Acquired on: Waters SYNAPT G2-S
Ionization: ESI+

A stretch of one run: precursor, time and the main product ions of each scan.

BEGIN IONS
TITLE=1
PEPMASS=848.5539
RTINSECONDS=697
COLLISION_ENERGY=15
86.0974 4
92.0587 2
126.0041 1
143.1204 2
162.9573 4
184.0745 15
226.9029 2
303.8528 2
314.2737 1
342.3122 1
372.4255 1
585.4659 1
599.3763 1
653.7420 1
665.4913 6
666.4915 3
666.5087 1
671.4476 1
771.1115 1
782.6699 1
789.4794 52
790.4871 24
791.4647 2
791.4892 12
791.9089 1
792.4573 1
848.5551 100
END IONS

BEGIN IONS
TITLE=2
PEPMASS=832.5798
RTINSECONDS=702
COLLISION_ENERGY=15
86.0973 1
146.9824 4
184.0735 16
341.3061 5
489.2378 3
627.5327 5
627.5432 2
628.5407 3
649.5148 60
650.5184 29
651.5125 4
651.5272 5
773.5068 33
774.5088 19
775.5101 5
832.5800 100
END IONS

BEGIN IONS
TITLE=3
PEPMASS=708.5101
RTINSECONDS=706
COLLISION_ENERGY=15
327.0785 9
383.1416 17
384.1437 5
439.2028 42
440.2056 16
441.2091 3
495.2651 100
496.2690 30
497.2707 5
551.3278 50
552.3299 26
553.3338 3
607.3917 57
608.3936 22
663.4531 66
664.4546 34
665.4494 5
665.4648 7
708.5140 9
END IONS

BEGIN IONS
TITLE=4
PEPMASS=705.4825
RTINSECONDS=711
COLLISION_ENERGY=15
86.0981 6
124.9974 10
166.0594 5
184.0749 100
184.1671 5
307.1084 4
327.0789 8
327.0985 5
338.8067 6
366.3252 5
435.2407 6
439.1997 6
481.8840 13
495.2679 44
502.7888 7
551.3258 33
551.3425 8
551.7347 8
563.8956 5
568.4914 10
607.3890 50
607.8552 16
608.3343 7
663.4467 65
663.4604 51
669.1541 5
670.8626 6
705.4886 34
END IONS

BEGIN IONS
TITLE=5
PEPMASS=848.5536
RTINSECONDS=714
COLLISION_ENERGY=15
86.0972 2
124.9972 1
162.9546 2
184.0747 16
341.3044 2
596.8801 1
622.9220 1
628.5398 1
633.9537 1
634.6161 1
663.6083 1
665.4935 5
666.4984 4
669.4855 2
772.5953 1
782.5433 1
783.0771 4
789.4816 48
790.4838 28
791.4657 3
791.4866 13
792.4808 1
793.4850 2
832.5719 1
832.8132 2
833.6028 1
845.4403 1
848.5543 100
END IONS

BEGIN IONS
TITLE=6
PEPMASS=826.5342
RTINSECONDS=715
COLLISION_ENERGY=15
86.0956 21
155.0872 13
184.0750 100
311.2574 9
331.0965 9
578.4579 8
601.5045 7
609.5469 7
615.6877 12
621.4885 24
643.4675 79
643.4847 27
644.4606 24
644.4738 57
644.4844 23
645.4648 17
645.4827 14
646.4999 10
738.4336 15
739.4562 10
767.4525 24
767.4672 49
767.4866 10
768.4649 20
769.5063 7
769.8378 7
826.5273 94
826.5455 46
END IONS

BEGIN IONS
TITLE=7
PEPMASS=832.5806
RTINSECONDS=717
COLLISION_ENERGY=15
86.0973 3
125.0017 2
146.9830 6
184.0736 32
185.0769 6
341.3043 4
489.2366 3
627.5370 5
628.5284 3
649.5151 70
650.5181 33
651.5226 5
651.5387 2
652.5233 1
773.5084 37
774.5071 15
774.5231 4
775.5019 3
775.5191 3
832.5793 100
END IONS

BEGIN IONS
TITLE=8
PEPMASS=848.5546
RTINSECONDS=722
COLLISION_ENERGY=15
86.0980 5
125.0005 2
162.9551 2
184.0734 16
185.0772 2
360.7775 2
543.3588 1
599.5058 4
627.5344 3
650.5233 2
665.4922 5
707.3659 2
723.4818 1
753.6135 2
770.6740 1
782.1348 3
782.5471 3
782.5640 8
783.5643 4
789.4522 1
789.4816 49
790.4866 24
791.4825 8
791.5064 3
792.4856 2
792.5015 3
793.0559 1
848.5551 100
END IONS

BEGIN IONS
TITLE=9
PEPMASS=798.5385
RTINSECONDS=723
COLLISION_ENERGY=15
86.0964 6
93.0719 2
125.0020 2
162.9586 2
184.0748 34
185.0799 2
186.0815 2
189.1464 2
438.2193 2
546.4694 2
577.5195 6
578.5173 2
581.1408 2
615.4772 2
616.4693 2
724.5098 2
738.4019 2
738.4548 2
739.4669 53
740.4704 22
741.4658 9
741.4778 3
742.4421 2
742.4697 2
745.9674 3
757.4387 2
785.8101 2
798.5383 100
END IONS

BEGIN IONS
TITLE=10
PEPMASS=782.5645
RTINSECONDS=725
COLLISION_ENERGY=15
60.0828 1
67.0556 2
81.0706 1
86.0965 2
97.1017 1
124.9996 1
146.9823 9
184.0741 20
207.0895 1
467.2449 2
467.2534 1
478.3316 1
504.3522 1
577.5117 11
577.5242 10
578.5185 7
579.5266 1
599.4907 10
599.5013 32
600.5021 21
601.5024 4
664.5317 1
723.4918 29
724.4937 17
725.4511 1
725.5015 4
725.5154 1
782.5650 100
END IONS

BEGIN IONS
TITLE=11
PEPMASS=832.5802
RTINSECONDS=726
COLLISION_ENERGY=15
86.0972 8
146.9832 6
184.0737 28
185.0791 2
212.9347 2
341.3032 3
469.2666 2
470.3225 2
489.2272 1
489.2459 1
489.5423 2
490.2392 1
534.9453 1
627.5169 1
627.5340 2
628.5242 2
649.5163 58
650.5162 27
651.5203 6
651.5314 3
745.1395 1
773.5054 30
773.5181 12
774.4862 1
774.5153 19
775.5130 5
832.5801 100
END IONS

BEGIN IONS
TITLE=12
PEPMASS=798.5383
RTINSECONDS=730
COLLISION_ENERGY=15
86.0979 2
184.0745 9
185.0825 2
359.2028 1
577.5172 3
578.5229 2
599.5043 2
614.1266 1
614.4832 2
615.4703 3
616.4786 2
619.4510 1
629.5442 1
739.4659 41
740.4684 19
740.4843 6
741.1632 1
741.4410 1
741.4724 9
742.4563 1
742.4716 2
782.5618 2
782.5755 1
783.5585 2
798.5370 100
END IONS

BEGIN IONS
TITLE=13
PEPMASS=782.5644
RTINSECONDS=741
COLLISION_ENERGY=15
86.0970 3
93.0683 1
95.0853 1
146.9816 9
184.0740 21
185.0789 1
186.0806 1
195.9566 1
441.2334 1
467.2536 4
504.3432 1
557.7375 1
577.5186 17
578.5244 5
579.5239 1
599.4974 34
599.5074 13
600.5045 16
601.5125 4
624.1807 1
625.5125 1
642.9139 1
723.4904 38
724.4842 5
724.4996 13
725.4906 3
761.5931 1
782.5648 100
END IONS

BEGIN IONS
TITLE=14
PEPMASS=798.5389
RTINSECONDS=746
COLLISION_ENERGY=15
62.9297 1
86.0973 3
124.9981 1
162.9568 4
184.0753 8
311.2580 1
434.7937 1
505.3141 1
509.6202 2
557.0513 2
576.1434 1
577.5155 2
578.5272 1
615.4650 1
617.4666 1
626.2474 1
649.5229 2
678.7178 1
717.6942 2
739.4605 35
739.4736 12
740.4695 31
741.4639 3
741.4818 1
741.8622 1
742.4686 2
742.4799 2
798.5389 100
END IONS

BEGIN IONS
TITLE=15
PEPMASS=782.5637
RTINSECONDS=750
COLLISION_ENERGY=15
86.0969 7
87.1007 1
95.0870 1
125.0005 5
146.9824 11
184.0737 52
185.0774 9
441.2372 1
467.2544 3
577.5170 16
578.5236 8
579.5312 1
585.6002 2
599.4886 11
599.5002 34
600.5026 17
601.5065 3
723.4916 33
724.4937 15
725.4890 2
725.5056 1
760.5771 1
780.5399 1
782.5634 100
END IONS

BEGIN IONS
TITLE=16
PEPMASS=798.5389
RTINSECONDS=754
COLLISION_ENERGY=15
86.0971 1
184.0716 8
184.0757 6
224.2354 1
385.1295 2
577.5186 1
578.5143 2
615.4723 3
616.4771 2
619.4688 2
711.7432 1
738.4624 1
739.4661 52
740.4593 11
740.4746 19
741.4611 5
741.4753 4
742.4654 1
744.4199 1
782.5566 2
786.5991 2
787.6212 2
798.5380 100
END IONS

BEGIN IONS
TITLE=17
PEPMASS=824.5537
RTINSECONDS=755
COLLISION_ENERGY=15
71.0743 3
86.0968 5
143.1164 2
162.9564 3
184.0743 15
227.1590 4
275.8258 2
354.0244 3
506.3622 2
603.5323 4
604.5418 3
640.4865 2
643.4499 3
643.4691 2
722.4532 2
724.4994 2
765.4804 62
765.5133 2
766.4811 27
767.4688 7
767.4980 2
768.4720 4
780.5727 4
782.5629 2
791.7850 2
804.5182 2
811.5463 3
824.5515 100
END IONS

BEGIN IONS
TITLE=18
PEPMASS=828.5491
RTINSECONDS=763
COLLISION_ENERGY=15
86.0967 4
146.9798 3
184.0734 7
441.2335 2
513.2365 3
623.4897 2
623.5041 9
624.5047 5
645.4849 82
646.4887 31
647.4774 4
647.4899 5
769.4760 54
770.4792 28
771.4689 2
771.4864 2
772.4789 2
828.5490 100
END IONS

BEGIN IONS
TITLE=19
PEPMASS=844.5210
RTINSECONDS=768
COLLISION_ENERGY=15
86.0950 1
174.1400 1
588.9612 2
624.4946 1
624.5078 2
625.4985 1
650.8865 2
661.4549 3
661.4681 3
662.4461 2
662.4633 5
785.3795 1
785.4486 56
786.4534 33
786.5300 2
787.4204 2
787.4573 11
788.4413 2
788.4658 2
844.5214 100
END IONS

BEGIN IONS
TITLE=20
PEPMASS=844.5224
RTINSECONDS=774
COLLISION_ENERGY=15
57.0705 2
187.1434 2
578.3181 2
624.5095 2
661.4410 3
661.4581 10
661.4710 3
710.5821 2
721.1252 2
744.1229 3
781.4935 2
785.4515 76
786.4366 8
786.4524 39
787.4517 21
788.4496 4
788.4756 5
835.6047 2
844.5127 53
844.5265 100
END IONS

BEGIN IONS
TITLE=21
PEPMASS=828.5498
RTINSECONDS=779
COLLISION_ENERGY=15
146.9836 3
184.0745 8
513.2366 2
623.5000 6
623.5133 2
645.4861 76
646.4890 32
647.4934 7
769.4755 43
770.4785 19
771.4829 7
828.5490 100
END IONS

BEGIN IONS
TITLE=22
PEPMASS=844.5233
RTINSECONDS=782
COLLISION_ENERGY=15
86.0946 2
162.9556 2
184.0743 4
331.4051 2
471.2286 2
500.6002 2
612.9526 2
623.5080 2
625.5079 3
656.4277 2
661.4564 6
661.4678 4
662.4520 3
662.4656 2
696.3424 2
724.5440 2
732.7237 2
780.5537 2
785.4495 74
786.4534 34
787.4583 12
788.4600 2
844.5233 100
END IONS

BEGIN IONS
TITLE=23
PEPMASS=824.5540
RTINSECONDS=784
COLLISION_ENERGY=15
98.9867 2
162.9545 3
184.0727 19
184.0793 3
185.1323 2
496.3508 2
503.3362 5
595.4451 2
603.5257 2
604.5455 2
623.4964 2
636.1273 3
641.4911 6
642.4042 6
645.4857 14
646.3203 2
675.9788 3
685.6474 2
765.4784 57
766.4844 15
766.5003 6
767.4796 6
767.4980 7
768.4797 4
769.4740 15
769.4970 2
794.2543 2
824.5570 100
END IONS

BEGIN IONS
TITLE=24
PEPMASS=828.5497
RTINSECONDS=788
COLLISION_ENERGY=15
105.0709 2
146.9820 7
184.0749 3
513.2369 4
623.4995 8
624.5061 4
645.4835 79
646.4870 42
647.4880 10
769.4767 45
770.4771 29
771.4864 8
772.4904 2
828.5492 100
END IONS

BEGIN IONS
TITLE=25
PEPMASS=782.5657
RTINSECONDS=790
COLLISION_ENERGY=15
86.0968 7
125.0004 3
146.9822 6
166.0631 2
184.0739 77
185.0774 3
577.5153 15
577.5331 2
578.5179 6
578.5352 2
579.5207 2
599.5015 34
600.5033 12
601.5072 2
723.4910 25
723.5027 7
724.4952 11
725.5028 3
782.5661 100
END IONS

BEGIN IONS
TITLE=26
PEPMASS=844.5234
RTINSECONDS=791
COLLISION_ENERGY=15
504.2209 1
506.0876 1
531.1014 1
569.0989 1
587.6892 1
623.4955 1
623.5112 3
627.3165 2
638.7806 1
661.4551 6
661.5275 1
662.4604 5
663.4568 1
737.8660 1
747.3644 1
778.5308 2
785.4501 49
785.4653 17
786.4506 34
787.4497 17
787.4930 1
787.5263 1
788.4438 3
790.8398 1
844.5208 100
END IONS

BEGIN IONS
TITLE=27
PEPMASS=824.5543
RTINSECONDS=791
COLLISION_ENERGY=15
81.0713 2
86.0973 2
162.9585 2
184.0744 15
201.1651 2
411.1205 1
507.2328 1
512.9993 1
603.5315 4
629.5074 2
642.2171 2
642.4885 2
645.4810 7
645.4911 5
647.0996 2
691.8909 3
708.6281 3
762.1168 1
765.4822 33
765.4940 12
766.4850 17
767.4668 2
767.4871 9
768.4897 2
769.4708 6
769.4842 4
800.7365 2
824.5522 100
END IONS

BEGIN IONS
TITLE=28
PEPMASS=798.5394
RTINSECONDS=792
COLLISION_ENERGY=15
124.9997 3
146.9845 3
162.9532 4
184.0753 15
439.2557 5
460.1358 2
503.8462 3
559.3483 6
577.5159 2
578.5316 3
598.4941 2
615.4764 4
616.4711 3
686.4302 3
692.4758 3
725.4550 3
735.4180 3
739.4634 68
740.4647 8
740.4830 17
741.4722 10
756.5493 3
776.1513 3
783.4811 4
784.6956 6
787.5942 3
787.6143 2
798.5380 100
END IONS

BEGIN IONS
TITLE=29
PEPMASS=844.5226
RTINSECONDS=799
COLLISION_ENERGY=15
162.9562 2
595.4650 2
623.5005 4
623.5106 1
661.4630 7
662.4559 2
662.4683 4
663.4562 2
778.5331 3
779.5425 3
785.4500 68
786.4528 34
787.4489 10
787.4692 6
788.4587 4
844.5234 100
END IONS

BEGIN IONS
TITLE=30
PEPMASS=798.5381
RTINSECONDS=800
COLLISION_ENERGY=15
86.0970 2
162.9553 4
184.0744 6
577.5190 3
578.5140 3
604.1527 2
615.4846 1
616.4765 2
739.4662 48
740.4690 21
741.4639 6
741.4829 3
742.4619 3
758.4258 1
786.6060 2
798.5385 100
END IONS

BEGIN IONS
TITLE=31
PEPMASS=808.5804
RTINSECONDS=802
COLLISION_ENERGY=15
86.0970 8
125.0004 4
146.9826 8
184.0737 70
185.0771 7
186.0776 1
465.2368 3
603.5353 12
604.5358 5
625.5154 40
626.5185 18
627.5224 4
749.5065 30
750.5113 14
751.5159 4
808.5800 100
END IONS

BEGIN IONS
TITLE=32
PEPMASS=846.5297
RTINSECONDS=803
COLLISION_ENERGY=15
184.0749 2
595.4724 3
625.5146 2
662.4620 9
663.4707 5
663.4924 3
663.5295 4
664.4823 3
665.4860 2
719.4692 2
737.6911 2
778.5251 3
778.5411 7
779.5281 2
779.5424 4
785.4441 3
785.4603 2
786.4521 45
787.4514 27
787.4695 21
787.5196 2
788.4578 16
788.4745 8
789.4684 13
789.4962 4
790.4819 6
844.5209 5
846.5339 100
END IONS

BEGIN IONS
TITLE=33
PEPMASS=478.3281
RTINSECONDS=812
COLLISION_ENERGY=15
67.0556 3
86.0961 11
98.9853 4
106.9892 2
111.0910 1
125.0006 14
136.9327 3
136.9993 2
163.0153 13
164.0205 2
166.0628 5
169.9770 2
181.0236 3
184.0719 2
184.0763 3
193.1405 2
226.9614 1
264.7631 1
267.1726 1
283.2642 3
284.2630 1
294.0205 3
341.3053 2
375.1508 1
419.2526 16
420.2588 6
469.1575 1
478.3274 100
END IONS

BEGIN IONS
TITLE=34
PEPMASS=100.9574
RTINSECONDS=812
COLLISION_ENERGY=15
63.3900 100
END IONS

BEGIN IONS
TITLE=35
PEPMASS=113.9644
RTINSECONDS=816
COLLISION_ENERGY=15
59.7274 100
END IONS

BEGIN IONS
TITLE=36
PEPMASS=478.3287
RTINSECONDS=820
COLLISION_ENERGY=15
71.0737 5
86.0969 3
98.9839 6
101.0171 3
125.0005 9
136.9994 4
137.1302 4
155.8935 5
163.0168 10
164.0171 3
167.1593 3
184.0800 3
198.0079 4
227.0288 4
240.8025 3
289.0396 3
300.3062 5
313.7789 3
320.7534 4
324.2571 4
396.7730 3
397.1245 6
419.2514 11
419.2616 4
420.2530 5
462.2600 3
478.3224 51
478.3307 100
END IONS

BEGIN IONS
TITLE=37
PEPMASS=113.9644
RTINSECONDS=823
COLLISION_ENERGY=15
52.0119 58
52.0558 46
57.0384 56
59.9756 100
75.9295 85
77.9283 54
80.0297 61
83.9297 37
86.0204 49
99.9352 46
104.8753 37
END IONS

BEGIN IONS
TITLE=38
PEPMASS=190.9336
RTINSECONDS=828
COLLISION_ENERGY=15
68.9443 26
90.9049 24
92.8991 19
101.9403 19
105.0246 19
107.9068 27
109.9044 27
112.9571 19
113.9651 26
133.9048 100
149.8313 20
149.9073 73
150.9187 22
150.9332 21
150.9499 41
151.9140 35
152.9122 49
154.9975 41
167.8600 29
END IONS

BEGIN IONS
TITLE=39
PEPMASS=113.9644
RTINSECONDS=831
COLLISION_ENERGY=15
50.9760 48
65.8893 79
91.9977 100
105.9080 83
109.0791 67
END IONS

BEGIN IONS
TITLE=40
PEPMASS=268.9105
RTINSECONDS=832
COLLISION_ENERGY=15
72.9394 61
111.8915 25
132.9032 100
133.9133 40
140.8726 53
143.0097 30
143.8613 27
151.8680 33
153.0502 33
155.8607 63
157.1034 27
160.9872 34
167.9179 32
171.8620 28
172.8663 53
179.8537 43
182.8698 25
184.8633 51
190.8814 35
198.8622 30
209.8724 52
211.8793 31
214.8302 34
215.7862 30
225.8651 27
227.9099 33
231.8294 37
233.8034 33
END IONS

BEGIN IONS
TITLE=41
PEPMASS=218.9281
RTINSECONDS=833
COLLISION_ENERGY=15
104.0534 61
117.9071 100
120.9527 85
120.9568 24
124.8970 34
130.9641 31
131.9120 38
133.9199 38
134.9495 29
136.9295 71
137.9826 38
138.9400 73
138.9650 56
139.9393 35
141.8599 29
143.0736 58
143.8609 48
150.9163 37
151.9165 34
151.9233 81
156.0439 87
158.9732 44
168.9234 44
177.1286 60
201.0466 46
203.0583 75
209.8768 52
217.0887 69
END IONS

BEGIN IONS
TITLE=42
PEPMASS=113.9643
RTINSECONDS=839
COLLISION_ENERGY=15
51.0089 34
61.0797 100
71.0108 47
75.0780 42
82.0106 28
86.0523 47
90.9958 41
93.8621 28
96.9602 50
103.8883 28
END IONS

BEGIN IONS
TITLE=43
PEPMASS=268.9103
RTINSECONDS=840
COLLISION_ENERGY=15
126.8760 36
127.8631 40
128.8951 24
130.9252 49
139.8649 25
148.9249 71
149.9045 57
150.9157 44
153.0654 37
155.8909 27
166.9352 39
171.8541 61
176.8630 33
180.9232 100
185.8927 25
188.8727 31
188.8782 29
192.8717 40
200.8643 37
205.8946 35
205.9039 25
208.9416 32
210.8773 53
210.8850 45
219.8272 26
233.8569 33
238.2483 25
249.8441 26
END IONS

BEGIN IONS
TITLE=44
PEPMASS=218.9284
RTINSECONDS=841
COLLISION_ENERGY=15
55.9352 18
100.9353 16
114.9592 12
116.8609 16
118.9201 34
118.9276 12
120.9569 12
126.9862 18
127.0566 20
131.9049 18
131.9144 20
132.9055 55
133.9120 100
148.9239 17
150.9115 12
150.9300 12
151.9243 29
152.9120 12
173.0499 21
174.2249 12
179.9251 20
184.8901 45
189.8845 14
193.2104 21
201.0717 23
203.0878 18
217.0877 18
217.0951 30
END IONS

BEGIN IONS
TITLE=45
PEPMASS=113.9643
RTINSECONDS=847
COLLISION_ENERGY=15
52.0134 100
58.0794 36
79.9382 88
100.0551 38
101.9119 38
END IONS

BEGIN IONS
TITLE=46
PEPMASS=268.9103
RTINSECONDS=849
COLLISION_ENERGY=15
71.9296 47
93.9750 71
118.0138 65
124.0305 58
128.8722 86
131.9223 38
132.9045 39
139.8643 42
140.8754 51
151.9194 72
162.8812 42
184.9411 100
187.9186 46
192.8758 50
193.0798 49
193.9124 65
197.9148 47
200.9356 46
204.8174 39
210.8760 87
210.8846 93
210.8968 46
212.8888 43
213.8912 57
226.8724 51
246.8031 46
250.8971 54
265.2975 49
END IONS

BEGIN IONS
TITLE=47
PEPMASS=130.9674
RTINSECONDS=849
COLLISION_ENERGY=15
71.9300 79
97.3366 100
112.9590 79
117.1465 52
END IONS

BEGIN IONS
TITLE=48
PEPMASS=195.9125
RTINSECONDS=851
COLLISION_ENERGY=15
50.0111 14
53.9492 21
55.0517 20
62.0469 15
63.8835 22
70.0650 43
71.9192 65
72.9378 100
95.1277 44
101.8535 38
113.9637 15
117.9402 28
120.9552 50
122.8653 39
132.9042 16
132.9662 60
136.0454 23
138.9650 27
146.8320 37
157.8593 64
158.9689 14
166.1474 35
170.0883 14
174.9910 28
192.8784 33
END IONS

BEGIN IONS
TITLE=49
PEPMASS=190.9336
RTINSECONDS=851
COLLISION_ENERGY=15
96.0355 14
105.9593 13
107.9318 14
132.9028 100
134.8932 17
134.8986 14
135.0447 11
138.9416 17
144.8670 11
150.9131 34
150.9184 18
150.9522 14
156.0466 17
164.9052 16
168.9245 18
169.0094 11
172.8659 20
END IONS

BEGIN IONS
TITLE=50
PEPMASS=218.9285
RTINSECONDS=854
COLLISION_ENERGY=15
113.9619 33
115.0575 35
115.9643 21
116.9325 17
120.9523 30
132.0913 20
132.9037 100
132.9184 32
133.9119 65
134.9241 32
138.9611 17
141.9202 35
143.8617 19
150.0393 28
150.9170 49
151.9216 84
169.9360 35
172.8623 19
172.8744 19
173.9119 62
177.0473 41
177.9300 17
178.9100 46
188.0336 19
192.8058 38
214.8365 32
END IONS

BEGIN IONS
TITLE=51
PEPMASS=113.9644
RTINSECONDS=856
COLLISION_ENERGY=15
61.7477 93
63.0998 46
65.2721 39
72.7635 62
73.6611 36
75.5361 41
77.5698 86
81.5150 36
85.4624 50
89.4480 53
91.0030 57
98.5976 41
98.7361 100
98.9976 29
101.5956 52
101.6391 45
105.5960 57
107.4854 57
END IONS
